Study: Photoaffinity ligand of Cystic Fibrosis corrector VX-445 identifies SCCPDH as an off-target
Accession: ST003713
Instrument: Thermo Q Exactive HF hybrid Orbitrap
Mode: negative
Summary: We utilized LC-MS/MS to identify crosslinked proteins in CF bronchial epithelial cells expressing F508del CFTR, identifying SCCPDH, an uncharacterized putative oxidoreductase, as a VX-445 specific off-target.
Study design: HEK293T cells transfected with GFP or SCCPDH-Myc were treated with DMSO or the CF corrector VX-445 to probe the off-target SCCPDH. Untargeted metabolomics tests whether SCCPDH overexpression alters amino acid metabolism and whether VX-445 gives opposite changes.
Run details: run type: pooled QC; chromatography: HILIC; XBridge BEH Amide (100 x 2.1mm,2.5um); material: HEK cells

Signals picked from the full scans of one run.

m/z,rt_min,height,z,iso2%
224.909,0.02,7.2e4,-,-
207.918,0.03,1.1e5,-,-
476.776,0.03,4.2e4,-,-
353.849,0.03,8.3e4,-,-
307.856,0.03,5.8e4,-,-
182.896,0.03,5.1e4,-,-
358.846,0.03,3.3e4,-,-
310.860,0.03,2.6e4,-,-
324.835,0.03,2.6e4,-,-
326.830,0.03,1.9e5,1,31
188.933,0.03,1.3e5,-,-
554.719,0.03,7.8e4,1,-
335.862,0.03,6.4e4,-,-
628.720,0.03,5.0e4,1,-
480.794,0.03,4.4e4,-,-
145.941,0.03,4.0e4,-,-
732.623,0.03,2.6e4,-,-
482.789,0.04,2.4e5,1,18
334.864,0.04,1.4e5,-,-
189.931,0.04,7.3e4,-,-
192.928,0.04,7.3e4,-,-
340.854,0.04,4.1e4,-,-
472.760,0.04,2.5e4,-,-
144.943,0.04,9.2e4,-,-
191.931,0.04,7.5e4,-,-
308.864,0.04,5.9e4,-,-
586.691,0.04,4.0e4,-,-
180.899,0.05,1.5e5,-,-
486.766,0.05,1.0e5,-,-
106.041,0.08,1.6e5,-,-
112.985,0.09,2.6e5,-,-
106.041,0.17,9.7e4,-,-
106.041,0.20,1.5e5,-,-
106.041,0.22,1.1e5,-,-
106.040,0.29,2.1e5,-,-
116.928,0.32,2.1e5,-,-
164.836,0.32,4.0e4,-,-
162.838,0.33,1.2e5,-,-
106.040,0.35,1.3e5,-,-
160.841,0.37,1.2e5,-,-
141.867,0.38,2.7e4,-,-
106.041,0.39,9.4e4,-,-
106.040,0.43,1.2e5,-,-
106.041,0.48,8.2e4,-,-
106.041,0.53,7.1e4,-,-
106.040,0.55,1.2e5,-,-
106.041,0.58,1.6e5,-,-
106.041,0.61,1.1e5,-,-
173.926,0.64,3.8e4,-,-
106.040,0.66,1.1e5,-,-
106.041,0.71,2.5e5,-,-
117.928,0.71,3.4e4,-,-
83.025,0.71,2.5e4,-,-
106.041,0.77,7.5e4,-,-
192.928,0.77,6.3e4,-,-
106.041,0.78,1.2e5,-,-
99.926,0.78,3.1e4,-,-
106.040,0.80,2.6e5,-,-
115.920,0.84,5.6e4,-,-
116.928,0.87,2.6e5,-,-
106.041,0.87,1.2e5,-,-
106.041,0.92,1.9e5,-,-
106.040,0.97,1.9e5,-,-
106.041,1.03,1.4e5,-,-
106.041,1.09,2.1e5,-,-
106.041,1.12,9.5e4,-,-
106.040,1.15,7.4e4,-,-
489.278,1.16,9.9e4,1,-
166.040,1.17,2.3e5,-,-
86.007,1.18,1.5e5,-,-
589.063,1.18,5.2e4,1,-
603.115,1.18,3.3e4,-,-
557.109,1.18,2.9e4,-,-
485.069,1.18,1.5e5,1,-
543.057,1.18,2.6e4,-,-
403.066,1.19,7.5e4,-,-
513.064,1.19,2.6e4,-,-
507.122,1.19,2.2e5,1,19
825.110,1.19,5.4e4,1,18
447.092,1.19,3.1e4,-,-
433.103,1.20,1.5e5,1,-
387.097,1.20,1.5e5,1,16
106.041,1.20,1.5e5,-,-
150.008,1.20,8.3e4,-,-
596.228,1.20,8.1e4,-,-
211.046,1.20,6.7e4,-,-
316.074,1.20,5.0e4,-,-
657.140,1.20,3.3e4,1,-
687.132,1.20,3.1e4,1,-
803.199,1.20,2.0e5,-,-
473.283,1.20,6.8e4,-,-
421.227,1.20,4.7e4,-,-
524.080,1.20,2.7e4,-,-
493.070,1.20,1.5e5,-,-
567.089,1.20,4.7e4,-,-
575.071,1.20,3.4e4,-,-
761.151,1.20,2.7e4,-,-
301.012,1.20,2.5e4,-,-
359.084,1.21,1.9e5,-,-
196.996,1.21,1.5e5,-,-
297.243,1.21,7.6e4,-,-
583.121,1.21,5.6e4,1,-
582.050,1.21,5.3e4,-,-
445.085,1.21,5.3e4,-,-
463.096,1.21,5.2e4,-,-
613.113,1.21,4.0e4,1,-
361.081,1.21,2.5e4,-,-
510.101,1.21,2.4e4,-,-
389.077,1.21,1.8e5,-,-
805.197,1.21,1.2e5,1,21
195.999,1.21,7.1e4,-,-
92.022,1.21,4.2e4,-,-
660.119,1.21,4.0e4,-,-
495.066,1.21,3.7e4,-,-
321.211,1.21,3.3e4,-,-
250.145,1.21,3.2e4,-,-
307.195,1.21,3.1e4,-,-
435.099,1.21,3.0e4,-,-
369.035,1.21,2.5e4,-,-
804.199,1.22,1.4e5,-,-
74.991,1.22,6.0e4,-,-
98.949,1.22,5.0e4,-,-
376.056,1.22,4.6e4,1,-
733.138,1.22,3.5e4,1,-
413.005,1.22,3.1e4,-,-
391.074,1.22,2.8e4,-,-
657.067,1.22,2.5e4,-,-
345.032,1.22,2.6e5,-,-
293.180,1.22,2.0e5,1,-
372.065,1.22,1.2e5,1,-
581.051,1.22,1.2e5,-,-
373.063,1.22,1.1e5,-,-
170.027,1.22,7.2e4,-,-
509.101,1.22,6.8e4,-,-
553.251,1.22,6.6e4,-,-
659.119,1.22,5.4e4,-,-
494.070,1.22,4.9e4,-,-
553.037,1.22,4.8e4,1,-
565.287,1.22,4.0e4,-,-
347.029,1.22,3.6e4,-,-
381.019,1.22,3.4e4,-,-
579.069,1.22,3.0e4,-,-
323.172,1.22,3.0e4,-,-
501.052,1.22,2.9e4,-,-
365.024,1.22,2.5e4,-,-
435.082,1.23,1.5e5,1,-
877.218,1.23,1.3e5,1,64
390.076,1.23,3.8e4,-,-
539.094,1.23,3.6e4,-,-
283.264,1.23,3.6e4,-,-
597.082,1.23,3.3e4,-,-
360.084,1.23,3.1e4,-,-
583.029,1.23,3.0e4,-,-
208.098,1.23,3.0e4,-,-
535.022,1.23,2.6e4,-,-
285.065,1.23,2.1e5,-,-
167.019,1.23,8.4e4,-,-
226.007,1.23,6.0e4,-,-
330.046,1.23,4.1e4,-,-
255.197,1.23,3.9e4,-,-
581.282,1.23,3.1e4,-,-
506.051,1.23,3.0e4,-,-
585.009,1.23,2.7e4,-,-
309.175,1.23,8.8e4,-,-
299.259,1.23,8.8e4,1,-
269.212,1.23,7.3e4,-,-
279.164,1.23,5.2e4,-,-
655.070,1.23,5.0e4,1,-
295.068,1.23,4.7e4,-,-
276.991,1.23,4.5e4,-,-
283.192,1.23,3.1e4,-,-
337.206,1.23,3.0e4,-,-
507.031,1.24,1.7e5,1,32
431.032,1.24,1.1e5,1,24
271.228,1.24,1.1e5,-,-
585.100,1.24,9.1e4,1,37
523.063,1.24,6.9e4,1,-
525.041,1.24,5.0e4,-,-
346.031,1.24,4.9e4,-,-
155.143,1.24,3.5e4,-,-
311.223,1.24,3.4e4,-,-
453.019,1.24,3.3e4,-,-
583.048,1.24,3.1e4,-,-
627.288,1.24,3.1e4,-,-
528.070,1.24,2.9e4,-,-
599.061,1.24,2.6e4,-,-
195.139,1.24,2.4e4,-,-
437.079,1.24,2.4e4,-,-
953.235,1.24,6.2e4,1,-
313.239,1.24,5.3e4,-,-
495.049,1.24,4.3e4,-,-
282.995,1.24,3.7e4,-,-
207.139,1.24,3.7e4,-,-
96.960,1.24,3.7e4,-,-
249.150,1.24,3.6e4,-,-
293.050,1.24,3.3e4,-,-
571.047,1.24,2.9e4,-,-
287.062,1.24,2.7e4,-,-
505.229,1.24,2.7e4,-,-
471.009,1.24,2.6e4,-,-
353.216,1.24,2.5e4,-,-
503.016,1.24,2.4e4,-,-
315.058,1.25,2.3e5,-,-
511.080,1.25,1.2e5,1,25
357.014,1.25,1.0e5,-,-
421.030,1.25,7.3e4,-,-
479.214,1.25,6.2e4,-,-
316.057,1.25,5.7e4,-,-
465.075,1.25,4.3e4,-,-
247.044,1.25,4.1e4,-,-
423.187,1.25,3.7e4,-,-
384.994,1.25,2.6e4,-,-
531.010,1.25,2.5e4,-,-
525.255,1.25,2.5e4,-,-
507.048,1.25,2.5e4,-,-
361.063,1.25,1.3e5,1,-
417.211,1.25,1.0e5,1,-
376.041,1.25,6.3e4,-,-
283.080,1.25,4.3e4,-,-
300.044,1.25,3.6e4,-,-
538.259,1.25,3.2e4,-,-
309.170,1.25,2.9e4,-,-
150.988,1.25,2.7e4,-,-
230.987,1.25,2.7e4,-,-
521.261,1.26,7.8e4,-,-
951.237,1.26,6.7e4,1,-
341.196,1.26,6.0e4,-,-
435.224,1.26,5.3e4,-,-
313.176,1.26,3.8e4,-,-
317.054,1.26,3.5e4,-,-
437.203,1.26,2.8e4,-,-
566.997,1.26,2.8e4,-,-
341.206,1.26,2.5e4,-,-
463.219,1.26,1.6e5,1,-
509.224,1.26,7.0e4,-,-
213.149,1.26,6.8e4,-,-
353.201,1.26,6.4e4,-,-
167.836,1.26,5.0e4,-,-
193.087,1.26,4.2e4,-,-
243.196,1.26,3.7e4,-,-
152.035,1.26,3.6e4,-,-
451.219,1.26,3.1e4,-,-
271.013,1.26,2.6e4,-,-
435.187,1.27,2.0e5,1,-
505.051,1.27,7.5e4,-,-
497.028,1.27,7.3e4,1,-
451.023,1.27,7.0e4,-,-
391.056,1.27,5.8e4,-,-
434.011,1.27,4.6e4,-,-
427.032,1.27,3.8e4,-,-
685.330,1.27,3.6e4,-,-
269.176,1.27,3.5e4,-,-
479.017,1.27,3.2e4,-,-
433.172,1.27,3.1e4,-,-
507.245,1.27,2.7e4,-,-
293.176,1.27,1.0e5,1,-
537.256,1.27,1.0e5,-,-
447.224,1.27,8.8e4,1,-
389.182,1.27,7.1e4,-,-
450.043,1.27,3.3e4,-,-
302.005,1.27,3.1e4,-,-
447.187,1.27,2.7e4,-,-
270.171,1.27,2.7e4,-,-
493.266,1.27,2.4e4,-,-
437.061,1.27,1.4e5,-,-
285.207,1.27,7.4e4,-,-
391.161,1.27,6.9e4,-,-
253.144,1.27,6.1e4,-,-
451.039,1.27,5.1e4,-,-
509.010,1.27,5.0e4,-,-
454.052,1.27,4.6e4,-,-
451.182,1.27,4.3e4,-,-
595.298,1.27,4.2e4,-,-
271.192,1.27,4.0e4,-,-
298.996,1.27,3.4e4,-,-
255.822,1.27,3.2e4,-,-
134.894,1.27,2.9e4,-,-
244.985,1.27,2.8e4,-,-
519.245,1.27,2.7e4,-,-
563.016,1.27,2.6e4,-,-
343.213,1.27,2.5e4,-,-
197.807,1.28,1.1e5,-,-
195.810,1.28,9.9e4,-,-
241.144,1.28,6.7e4,-,-
347.011,1.28,6.3e4,-,-
199.805,1.28,6.1e4,-,-
509.260,1.28,5.0e4,-,-
168.030,1.28,4.6e4,-,-
433.208,1.28,4.4e4,-,-
405.177,1.28,3.6e4,-,-
491.214,1.28,3.4e4,-,-
168.999,1.28,3.3e4,-,-
519.027,1.28,3.0e4,-,-
461.203,1.28,2.8e4,-,-
419.229,1.28,2.7e4,-,-
549.256,1.28,2.7e4,-,-
229.181,1.28,2.7e4,-,-
358.014,1.28,2.6e4,-,-
403.021,1.28,2.6e4,-,-
439.058,1.28,2.5e4,-,-
397.226,1.28,2.5e4,-,-
100.933,1.28,1.4e5,-,-
449.044,1.28,1.1e5,-,-
239.092,1.28,6.0e4,-,-
611.293,1.28,4.5e4,-,-
465.198,1.28,3.9e4,-,-
447.027,1.28,3.7e4,-,-
257.819,1.28,3.3e4,-,-
377.022,1.28,2.6e4,-,-
243.160,1.29,1.1e5,-,-
377.145,1.29,4.9e4,-,-
449.203,1.29,4.3e4,-,-
199.134,1.29,4.0e4,-,-
505.266,1.29,3.2e4,-,-
315.137,1.29,3.1e4,-,-
421.172,1.29,2.9e4,-,-
533.260,1.29,2.7e4,-,-
167.107,1.29,2.7e4,-,-
669.335,1.29,2.6e4,-,-
551.271,1.29,2.5e4,-,-
358.993,1.29,1.0e5,-,-
211.097,1.29,7.9e4,-,-
403.197,1.29,5.7e4,-,-
169.833,1.29,4.5e4,-,-
438.061,1.29,4.0e4,-,-
475.219,1.29,3.5e4,-,-
299.186,1.29,3.5e4,-,-
403.161,1.29,3.1e4,-,-
431.192,1.29,3.1e4,-,-
417.017,1.29,2.7e4,-,-
341.161,1.29,2.4e4,-,-
375.166,1.30,5.9e4,-,-
243.124,1.30,5.3e4,-,-
477.234,1.30,5.2e4,-,-
185.118,1.30,4.6e4,-,-
180.989,1.30,4.0e4,-,-
359.171,1.30,3.9e4,-,-
283.155,1.30,2.8e4,-,-
440.998,1.30,2.7e4,-,-
417.177,1.30,2.6e4,-,-
386.990,1.30,2.5e4,-,-
1025.256,1.30,2.5e4,1,84
583.298,1.30,2.4e4,-,-
183.004,1.30,1.4e5,-,-
219.030,1.30,1.1e5,-,-
288.044,1.30,4.2e4,-,-
329.161,1.30,3.8e4,-,-
188.986,1.30,2.9e4,-,-
95.050,1.30,2.8e4,-,-
226.987,1.30,2.7e4,-,-
274.996,1.30,2.7e4,-,-
445.208,1.30,2.7e4,-,-
461.240,1.30,2.6e4,-,-
255.160,1.30,2.5e4,-,-
220.984,1.30,2.5e4,-,-
373.150,1.30,2.4e4,-,-
215.165,1.31,6.9e4,-,-
151.039,1.31,6.3e4,-,-
315.181,1.31,4.0e4,-,-
257.176,1.31,3.4e4,-,-
309.153,1.31,3.1e4,-,-
211.046,1.31,1.0e5,-,-
93.009,1.31,6.9e4,-,-
335.135,1.31,5.5e4,-,-
431.229,1.31,4.2e4,-,-
378.003,1.31,4.0e4,-,-
201.149,1.31,3.8e4,-,-
581.026,1.31,3.1e4,-,-
323.169,1.31,2.9e4,-,-
121.029,1.31,2.2e5,-,-
242.038,1.31,9.5e4,-,-
347.135,1.31,5.7e4,-,-
270.208,1.31,5.5e4,-,-
144.045,1.31,3.9e4,-,-
404.999,1.31,2.6e4,-,-
247.963,1.31,2.4e4,-,-
99.045,1.32,9.5e4,-,-
283.111,1.32,5.2e4,-,-
301.166,1.32,3.3e4,-,-
285.171,1.32,2.8e4,-,-
301.006,1.32,1.5e5,-,-
377.004,1.32,1.5e5,-,-
363.043,1.32,1.4e5,1,15
423.009,1.32,1.0e5,1,26
215.129,1.32,9.2e4,-,-
229.144,1.32,7.3e4,-,-
223.020,1.32,3.2e4,-,-
152.001,1.32,3.2e4,-,-
376.024,1.32,3.1e4,-,-
349.150,1.32,3.0e4,-,-
305.003,1.32,2.7e4,-,-
285.135,1.32,2.5e4,-,-
238.995,1.32,2.4e4,-,-
317.037,1.33,1.3e5,-,-
187.007,1.33,8.4e4,-,-
215.092,1.33,8.3e4,-,-
361.151,1.33,6.3e4,-,-
434.991,1.33,5.9e4,1,-
135.044,1.33,5.6e4,-,-
213.113,1.33,4.8e4,-,-
